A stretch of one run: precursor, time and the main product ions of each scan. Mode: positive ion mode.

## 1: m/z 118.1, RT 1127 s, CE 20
+++ (> 33 %): 118.1

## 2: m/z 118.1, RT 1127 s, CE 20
+++ (> 33 %): 118.1

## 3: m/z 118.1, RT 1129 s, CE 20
+++ (> 33 %): 118.1

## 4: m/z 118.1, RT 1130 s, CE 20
+++ (> 33 %): 118.1

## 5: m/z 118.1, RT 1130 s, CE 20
+++ (> 33 %): 118.1

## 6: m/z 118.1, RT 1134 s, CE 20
+++ (> 33 %): 118.1

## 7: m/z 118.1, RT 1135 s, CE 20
+++ (> 33 %): 118.1

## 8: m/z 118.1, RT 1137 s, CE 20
+++ (> 33 %): 118.1

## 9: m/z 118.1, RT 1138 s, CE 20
+++ (> 33 %): 118.1 72.1

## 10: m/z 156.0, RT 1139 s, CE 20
+++ (> 33 %): 99.0

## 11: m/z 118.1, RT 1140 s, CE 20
+++ (> 33 %): 118.1

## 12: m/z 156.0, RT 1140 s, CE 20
+++ (> 33 %): 99.0

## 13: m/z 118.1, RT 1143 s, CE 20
+++ (> 33 %): 118.1

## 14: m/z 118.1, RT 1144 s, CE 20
+++ (> 33 %): 118.1

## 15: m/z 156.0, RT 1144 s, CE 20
+++ (> 33 %): 99.0

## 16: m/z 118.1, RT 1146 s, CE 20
+++ (> 33 %): 118.1

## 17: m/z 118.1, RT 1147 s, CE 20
+++ (> 33 %): 118.1

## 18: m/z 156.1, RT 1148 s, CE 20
+++ (> 33 %): 99.0

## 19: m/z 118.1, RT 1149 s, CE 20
+++ (> 33 %): 118.1

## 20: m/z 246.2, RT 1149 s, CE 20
+++ (> 33 %): 246.2

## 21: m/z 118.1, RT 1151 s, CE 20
+++ (> 33 %): 118.1

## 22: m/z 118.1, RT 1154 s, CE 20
+++ (> 33 %): 118.1

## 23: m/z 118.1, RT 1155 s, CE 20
+++ (> 33 %): 118.1

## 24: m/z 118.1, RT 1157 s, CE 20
+++ (> 33 %): 118.1

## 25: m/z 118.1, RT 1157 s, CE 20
+++ (> 33 %): 118.1

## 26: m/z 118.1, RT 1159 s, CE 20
+++ (> 33 %): 118.1

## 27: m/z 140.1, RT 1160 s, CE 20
+++ (> 33 %): 83.0

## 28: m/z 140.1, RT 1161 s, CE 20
+++ (> 33 %): 83.0

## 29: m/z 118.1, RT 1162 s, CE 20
+++ (> 33 %): 118.1

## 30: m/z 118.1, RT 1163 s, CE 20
+++ (> 33 %): 118.1

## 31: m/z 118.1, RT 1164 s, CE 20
+++ (> 33 %): 118.1

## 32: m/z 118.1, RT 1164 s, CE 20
+++ (> 33 %): 118.1

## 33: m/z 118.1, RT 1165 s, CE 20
+++ (> 33 %): 118.1

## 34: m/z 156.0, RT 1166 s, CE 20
+++ (> 33 %): 99.0

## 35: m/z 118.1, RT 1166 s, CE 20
+++ (> 33 %): 118.1

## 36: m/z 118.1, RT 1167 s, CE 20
+++ (> 33 %): 118.1

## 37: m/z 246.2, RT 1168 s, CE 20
+++ (> 33 %): 246.2

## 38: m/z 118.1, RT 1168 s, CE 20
+++ (> 33 %): 118.1

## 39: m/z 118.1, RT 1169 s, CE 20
+++ (> 33 %): 118.1

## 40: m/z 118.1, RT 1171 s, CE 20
+++ (> 33 %): 118.1

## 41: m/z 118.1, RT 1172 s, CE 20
+++ (> 33 %): 118.1

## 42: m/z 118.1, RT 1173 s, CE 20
+++ (> 33 %): 118.1

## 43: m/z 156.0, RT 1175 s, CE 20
+++ (> 33 %): 99.0

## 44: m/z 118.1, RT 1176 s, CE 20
+++ (> 33 %): 118.1

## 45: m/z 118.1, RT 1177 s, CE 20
+++ (> 33 %): 118.1

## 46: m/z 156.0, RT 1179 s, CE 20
+++ (> 33 %): 99.0

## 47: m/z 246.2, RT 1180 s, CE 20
+++ (> 33 %): 246.2

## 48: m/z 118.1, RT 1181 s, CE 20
+++ (> 33 %): 118.1

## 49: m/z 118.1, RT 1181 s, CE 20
+++ (> 33 %): 118.1

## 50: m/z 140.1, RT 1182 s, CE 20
+++ (> 33 %): 83.0

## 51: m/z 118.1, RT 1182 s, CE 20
+++ (> 33 %): 118.1

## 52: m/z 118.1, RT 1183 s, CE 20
+++ (> 33 %): 118.1

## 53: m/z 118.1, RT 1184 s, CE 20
+++ (> 33 %): 118.1

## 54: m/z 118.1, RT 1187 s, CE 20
+++ (> 33 %): 118.1

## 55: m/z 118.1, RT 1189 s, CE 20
+++ (> 33 %): 118.1

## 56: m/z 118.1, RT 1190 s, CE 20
+++ (> 33 %): 118.1

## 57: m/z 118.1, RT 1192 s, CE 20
+++ (> 33 %): 118.1

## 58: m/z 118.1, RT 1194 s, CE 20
+++ (> 33 %): 118.1

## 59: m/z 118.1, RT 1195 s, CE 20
+++ (> 33 %): 118.1

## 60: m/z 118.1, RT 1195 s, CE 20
+++ (> 33 %): 118.1

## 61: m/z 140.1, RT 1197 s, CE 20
+++ (> 33 %): 83.0

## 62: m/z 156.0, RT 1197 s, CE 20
+++ (> 33 %): 99.0

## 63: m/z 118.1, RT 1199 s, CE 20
+++ (> 33 %): 118.1

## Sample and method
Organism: Homo sapiens
Mass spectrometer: Bruker Impact II QqTOF
Study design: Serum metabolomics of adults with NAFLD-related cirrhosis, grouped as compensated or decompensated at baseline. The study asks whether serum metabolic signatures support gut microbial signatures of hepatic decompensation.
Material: serum
Clinical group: decompensated NAFLD-related cirrhosis
Method: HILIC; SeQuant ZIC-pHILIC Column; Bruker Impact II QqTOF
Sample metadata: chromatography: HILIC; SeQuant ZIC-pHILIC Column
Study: Cirrhosis-related metabolomics study
Accession: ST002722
